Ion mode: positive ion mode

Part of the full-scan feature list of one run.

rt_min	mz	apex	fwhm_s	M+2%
6.04	531.155	1.8e5	31	-
6.04	382.133	1.8e5	40	-
6.04	218.102	1.6e5	30	-
6.04	156.078	1.2e5	18	-
6.04	589.175	1.0e5	33	-
6.04	161.092	9.6e4	69	-
6.04	213.087	9.3e4	57	-
6.04	403.115	8.6e4	16	-
6.04	156.085	8.1e4	15	-
6.04	594.152	7.6e4	15	-
6.04	338.088	7.4e4	16	-
6.04	366.120	7.0e4	19	-
6.04	156.123	7.0e4	18	-
6.04	320.078	6.8e4	36	-
6.04	331.113	6.1e4	21	-
6.04	734.567	6.1e4	10	-
6.04	361.140	5.3e4	10	-
6.04	230.066	5.0e4	18	-
6.06	84.044	5.0e5	19	-
6.06	134.035	1.8e5	27	-
6.06	156.065	1.5e5	22	-
6.06	135.028	1.4e5	24	-
6.06	566.158	1.1e5	30	-
6.06	334.124	1.1e5	24	-
6.06	312.092	9.0e4	22	-
6.06	142.073	8.3e4	6	-
6.06	281.079	7.9e4	13	-
6.06	107.065	7.4e4	28	-
6.06	483.149	7.3e4	30	-
6.06	369.149	7.1e4	27	-
6.06	120.031	6.9e4	34	-
6.06	456.098	6.4e4	21	-
6.06	691.219	6.2e4	24	-
6.06	230.113	5.9e4	24	-
6.06	205.118	4.9e4	13	-
6.06	261.108	4.7e4	21	-
6.09	275.087	3.5e5	88	-
6.09	484.146	2.7e5	48	-
6.09	186.076	2.2e5	121	-
6.09	74.060	1.9e5	48	-
6.09	155.075	1.5e5	24	-
6.09	120.061	1.4e5	21	-
6.09	352.104	8.4e4	33	-
6.09	163.133	7.1e4	16	-
6.09	228.232	7.0e4	90	-
6.09	460.073	6.2e4	45	-
6.09	723.246	6.0e4	18	-
6.09	120.100	6.0e4	28	-
6.09	114.055	5.5e4	110	-
6.11	709.230	3.5e5	31	-
6.11	142.098	2.9e5	24	-
6.11	412.108	2.6e5	55	-
6.11	529.154	2.3e5	34	-
6.11	140.044	2.0e5	30	-
6.11	274.103	1.8e5	42	-
6.11	157.071	1.7e5	30	-
6.11	229.099	1.4e5	19	-
6.11	571.165	1.3e5	34	-
6.11	203.082	1.0e5	42	-
6.11	560.145	9.3e4	24	-
6.11	576.157	8.7e4	37	-
6.11	745.237	8.1e4	18	-
6.11	121.063	6.4e4	33	-
6.11	180.094	6.2e4	10	-
6.11	156.021	6.0e4	21	-
6.14	321.140	2.1e5	13	-
6.14	612.154	1.9e5	39	-
6.14	249.119	1.5e5	42	-
6.14	203.176	1.2e5	24	-
6.14	184.108	1.2e5	106	-
6.14	358.196	1.0e5	48	-
6.14	120.069	9.8e4	28	-
6.14	307.076	9.7e4	19	-
6.14	557.149	9.3e4	33	-
6.14	156.079	8.9e4	12	-
6.14	569.210	6.5e4	36	-
6.14	721.505	6.3e4	34	-
6.14	275.123	4.7e4	18	-
6.16	708.234	1.1e5	25	-
6.16	443.059	7.2e4	37	-
6.16	271.074	6.5e4	24	-
6.16	695.214	6.2e4	21	-
6.16	112.087	6.0e4	9	-
6.16	343.063	5.5e4	41	-
6.16	152.047	4.7e4	63	-
6.16	336.108	4.6e4	33	-
6.16	331.001	4.1e4	62	-
6.19	558.146	4.5e5	40	-
6.19	649.209	1.3e5	21	-
6.19	511.144	1.2e5	37	-
6.19	438.123	1.0e5	36	-
6.19	310.124	8.9e4	43	-
6.19	301.102	6.2e4	30	-
6.19	440.139	6.0e4	24	-
6.19	342.104	5.8e4	21	-
6.19	317.097	5.6e4	15	-
6.19	85.028	5.3e4	54	-
6.19	144.138	4.3e4	10	-
6.21	102.058	1.2e5	18	-
6.21	586.224	8.3e4	30	-
6.21	473.264	8.1e4	127	-
6.21	103.052	6.9e4	34	-
6.21	180.095	6.6e4	10	-
6.21	341.155	6.1e4	18	-
6.24	311.108	1.1e5	56	-
6.24	156.067	9.6e4	9	-
6.24	102.082	7.6e4	40	-
6.24	126.055	5.9e4	50	-
6.24	394.145	5.8e4	21	-
6.24	808.583	4.9e4	10	-
6.26	331.153	1.7e5	30	-
6.26	246.108	9.5e4	27	-
6.26	275.074	6.4e4	50	-
6.26	214.118	4.8e4	24	-
6.26	217.064	4.7e4	24	-
6.26	126.066	4.1e4	47	-
6.29	408.113	4.9e5	66	-
6.29	350.088	6.2e4	23	-
6.29	319.065	6.1e4	38	-
6.29	75.055	5.5e4	50	-
6.29	102.028	5.4e4	27	-
6.29	214.082	5.3e4	16	-
6.29	539.140	4.7e4	6	-
6.29	167.045	4.5e4	26	-
6.29	537.166	4.2e4	20	-
6.29	139.087	4.2e4	21	-
6.29	240.142	4.1e4	11	-
6.31	266.086	4.8e4	24	-
6.31	263.123	4.8e4	23	-
6.34	165.087	9.0e4	30	-
6.34	214.099	4.5e4	51	-
6.36	498.126	3.2e5	57	-
6.36	394.097	7.7e4	66	-
6.36	497.128	7.5e4	21	-
6.36	509.071	5.1e4	29	-
6.36	462.074	4.4e4	11	-
6.36	281.134	4.1e4	15	-
6.36	193.133	4.1e4	9	-
6.39	293.097	2.2e5	60	-
6.39	428.084	1.5e5	21	-
6.39	327.103	9.8e4	67	-
6.39	434.091	9.2e4	43	-
6.39	326.107	7.3e4	29	-
6.39	306.129	6.9e4	20	-
6.39	376.086	4.8e4	32	-
6.39	441.270	4.2e4	47	-
6.41	587.221	2.8e5	26	-
6.41	461.358	1.4e5	80	-
6.41	531.168	1.0e5	22	-
6.41	423.141	5.9e4	24	-
6.41	112.087	4.3e4	47	-
6.41	208.154	4.2e4	47	-
6.44	103.955	4.2e4	53	-
6.46	481.194	8.3e4	33	-
6.46	177.087	5.4e4	17	-
6.46	118.123	4.7e4	12	-
6.46	203.066	4.1e4	32	-
6.49	113.107	1.1e5	20	-
6.49	305.134	6.5e4	33	-
6.49	189.985	4.9e4	41	-
6.51	90.091	1.3e5	29	-
6.51	160.097	4.0e4	41	-
6.54	209.077	1.2e5	57	-
6.54	190.035	6.3e4	45	-
6.54	420.149	4.9e4	35	-
6.56	146.045	2.9e5	18	-
6.56	180.050	6.6e4	18	-
6.56	128.034	6.3e4	26	-
6.56	134.081	6.1e4	24	-
6.56	386.073	4.8e4	23	-
6.59	185.056	1.3e5	24	-
6.59	198.124	4.8e4	21	-
6.59	126.101	4.3e4	14	-
6.61	173.165	6.1e4	18	-
6.61	150.076	6.1e4	33	-
6.61	198.160	4.4e4	23	-
6.64	202.082	4.1e5	18	-
6.64	191.066	1.8e5	74	-
6.64	201.051	5.0e4	36	-
6.66	401.049	4.3e5	57	-
6.66	245.026	1.7e5	35	-
6.66	400.053	1.1e5	60	-
6.66	136.062	6.7e4	11	-
6.66	348.161	5.6e4	15	-
6.66	247.042	4.4e4	33	-
6.66	294.105	4.2e4	9	-
6.69	124.100	5.1e5	6	-
6.69	190.082	1.4e5	18	-
6.69	230.027	1.3e5	39	-
6.69	206.048	7.3e4	56	-
6.69	157.170	6.5e4	26	-
6.69	261.000	6.0e4	36	-
6.71	195.038	5.0e5	17	-
6.71	125.035	1.4e5	15	-
6.71	250.051	4.8e4	47	-
6.74	267.008	3.1e5	59	-
6.74	304.150	1.7e5	21	-
6.74	423.031	1.2e5	41	-
6.74	214.032	1.1e5	36	-
6.74	290.058	8.0e4	50	-
6.74	276.118	7.9e4	20	-
6.74	511.028	6.2e4	38	-
6.74	311.167	6.2e4	21	-
6.74	218.113	5.9e4	18	-
6.74	328.120	5.9e4	11	-
6.76	158.154	5.2e5	33	-
6.76	231.108	5.2e5	20	-
6.76	232.042	2.2e5	35	-
6.76	162.998	8.8e4	65	-
6.76	159.151	7.3e4	17	-
6.76	236.064	7.1e4	20	-
6.76	211.011	7.1e4	17	-
6.76	311.037	6.7e4	27	-
6.76	291.129	5.7e4	33	-
6.79	347.108	1.5e5	35	85
6.79	163.071	1.5e5	20	-
6.79	417.023	6.4e4	45	-
6.79	329.095	6.3e4	29	-
6.79	282.982	5.8e4	38	-
6.81	234.076	2.2e5	72	-
6.81	290.134	1.4e5	12	-
6.81	249.108	1.4e5	60	-
6.81	339.150	1.3e5	18	-
6.81	115.123	8.8e4	72	-
6.81	281.097	8.5e4	26	-
6.81	402.052	6.5e4	59	-
6.81	287.127	5.9e4	17	-
6.81	412.147	5.8e4	9	-
6.81	245.149	4.9e4	23	-
6.81	449.336	4.1e4	23	-
6.81	263.104	4.0e4	9	-
6.84	296.148	1.6e5	12	-
6.84	528.173	6.8e4	17	-
6.84	120.070	5.8e4	18	-
6.86	466.118	2.0e5	47	-
6.86	103.039	9.5e4	23	-
6.86	502.160	4.9e4	15	-
6.86	430.125	4.7e4	36	-
6.86	478.097	3.9e4	21	-
6.89	283.053	7.4e4	47	-
6.89	196.022	7.0e4	21	-
6.89	332.133	5.4e4	18	-
6.89	288.202	5.1e4	21	-
6.89	470.152	4.7e4	11	-
6.89	144.029	4.5e4	23	-
6.89	224.039	4.4e4	15	-
6.89	297.132	4.3e4	8	-
6.91	72.081	4.3e5	18	-
6.91	194.117	1.7e5	97	-
6.91	123.097	1.6e5	20	-
6.91	244.079	1.4e5	21	-
6.91	534.187	8.4e4	18	-
6.91	454.061	5.6e4	39	-
6.91	121.063	4.2e4	9	-
6.94	455.057	1.9e5	45	-
6.94	125.107	3.9e4	11	-
6.96	116.103	7.1e4	8	-
6.96	157.134	6.9e4	23	-
6.96	184.144	6.5e4	17	-
6.99	288.118	4.7e5	27	-
6.99	161.165	1.8e5	27	-
6.99	404.118	1.5e5	15	-
6.99	120.063	9.1e4	23	-
6.99	471.031	8.2e4	29	-
6.99	389.166	7.9e4	22	-
6.99	177.088	7.2e4	17	-
6.99	160.133	6.1e4	35	-
6.99	236.998	6.0e4	15	-
6.99	122.079	5.6e4	9	-
6.99	410.131	5.0e4	12	-
6.99	245.124	4.9e4	11	-
6.99	183.061	4.5e4	14	-
7.01	289.102	3.9e5	23	-
7.01	294.132	1.1e5	26	-
7.01	174.998	8.2e4	18	-
7.01	526.203	7.9e4	24	-
7.01	295.116	7.6e4	14	-
7.01	132.095	6.2e4	18	-
7.01	198.087	6.1e4	12	-
7.01	163.133	5.0e4	51	-
7.04	527.200	2.9e5	26	-
7.04	367.093	1.6e5	53	-
7.04	222.055	1.4e5	26	-
7.04	158.092	1.1e5	18	-
7.04	413.141	9.6e4	14	-
7.04	306.129	8.7e4	27	-
7.04	333.172	7.2e4	22	-
7.04	309.040	7.0e4	15	-
7.04	164.007	7.0e4	38	-
7.04	146.165	6.7e4	21	-
7.04	168.077	6.2e4	26	-
7.04	508.193	5.7e4	14	-
7.04	242.076	5.0e4	9	-
7.06	270.148	3.6e5	33	-
7.06	526.157	3.5e5	19	-
7.06	327.158	3.4e5	24	-
7.06	116.104	3.0e5	13	-
7.06	206.077	2.8e5	24	-
7.06	173.201	2.0e5	86	-
7.06	335.157	1.6e5	12	-
7.06	116.064	1.5e5	9	-
7.06	231.134	1.1e5	13	-
7.06	162.009	1.1e5	63	-
7.06	116.079	9.5e4	19	-
7.06	228.086	9.3e4	16	-
7.06	179.035	8.6e4	12	-
7.06	101.107	6.1e4	21	-
7.06	410.073	5.4e4	11	-
7.06	208.075	5.1e4	17	-
7.06	601.334	4.4e4	17	-
7.09	220.094	3.0e5	12	-
7.09	176.139	1.7e5	51	-
7.09	122.081	1.1e5	6	-
7.09	255.008	7.0e4	17	-
7.09	130.123	6.4e4	20	-
7.09	160.034	5.9e4	8	-
7.09	174.124	4.7e4	11	-
7.09	164.092	4.3e4	17	-
7.09	196.004	4.3e4	14	-
7.09	263.171	4.0e4	11	-
7.11	116.075	5.0e5	21	-
7.11	116.038	2.6e5	12	-
7.11	495.174	2.4e5	30	-
7.11	201.039	2.3e5	16	-
7.11	509.189	1.9e5	20	-
7.11	199.001	1.5e5	26	-
7.11	331.063	1.4e5	15	-
7.11	209.003	1.0e5	20	-
7.11	122.089	1.0e5	16	-
7.11	140.002	1.0e5	27	-
7.11	500.065	9.3e4	13	-
7.11	219.019	7.4e4	19	-
7.11	239.087	7.0e4	11	-
7.11	483.052	6.6e4	9	-
7.11	200.997	5.1e4	29	-
7.11	295.211	4.6e4	11	-
7.11	291.070	4.2e4	10	-
7.14	501.063	3.8e5	13	-
7.14	181.028	3.1e5	26	-
7.14	517.037	1.9e5	10	-
7.14	488.143	1.1e5	18	-
7.14	124.024	1.1e5	26	-
7.14	593.146	1.0e5	13	-
7.14	979.135	6.1e4	7	-
7.14	610.117	5.5e4	9	-
7.14	111.092	5.4e4	6	-
7.14	481.114	5.2e4	14	-
7.14	641.219	4.2e4	9	-
7.16	461.070	4.1e5	18	-
7.16	283.132	4.1e5	19	-
7.16	594.144	4.0e5	12	-
7.16	573.205	3.6e5	9	-
7.16	508.146	2.7e5	19	-
7.16	478.083	2.4e5	13	-
7.16	116.065	2.2e5	15	-
7.16	495.055	1.7e5	13	-
7.16	555.194	1.6e5	12	-
7.16	669.214	1.3e5	10	-
7.16	177.160	9.9e4	22	-
7.16	525.161	9.6e4	20	-
7.16	494.177	7.9e4	27	-
7.16	527.160	7.7e4	18	-
7.16	460.087	7.5e4	13	-
7.16	159.186	7.4e4	66	-
7.16	206.115	6.7e4	12	-
7.16	493.134	6.0e4	13	-
7.16	675.226	4.9e4	6	-
7.16	430.158	4.5e4	6	-
7.19	376.134	4.7e5	16	-
7.19	168.069	4.2e5	102	-
7.19	465.152	3.8e5	7	-
7.19	424.144	3.1e5	13	-
7.19	130.050	3.1e5	12	-
7.19	494.131	3.0e5	16	-
7.19	693.238	2.9e5	7	-
7.19	553.155	2.7e5	7	-
7.19	536.142	2.4e5	9	-
7.19	571.181	2.1e5	7	-
7.19	304.150	2.1e5	7	-
7.19	478.099	1.9e5	9	-
7.19	190.084	1.8e5	10	-
7.19	578.176	1.7e5	7	-
7.19	243.110	1.6e5	10	-
7.19	686.227	1.4e5	6	-
7.19	373.171	9.2e4	6	-
7.19	514.158	9.1e4	21	-
7.19	289.145	9.0e4	16	-
7.19	238.128	9.0e4	9	-
7.19	382.148	8.9e4	19	-
7.19	372.070	8.0e4	10	-
7.19	319.124	7.9e4	23	-
7.19	542.154	7.9e4	9	-
7.19	305.146	7.8e4	7	-
7.19	485.188	7.7e4	10	-
7.19	512.142	7.2e4	12	-
7.19	600.158	7.1e4	10	-
7.19	495.114	6.5e4	13	-
7.19	143.118	5.6e4	6	-
7.19	312.120	5.2e4	7	-
7.21	511.158	5.2e5	9	-
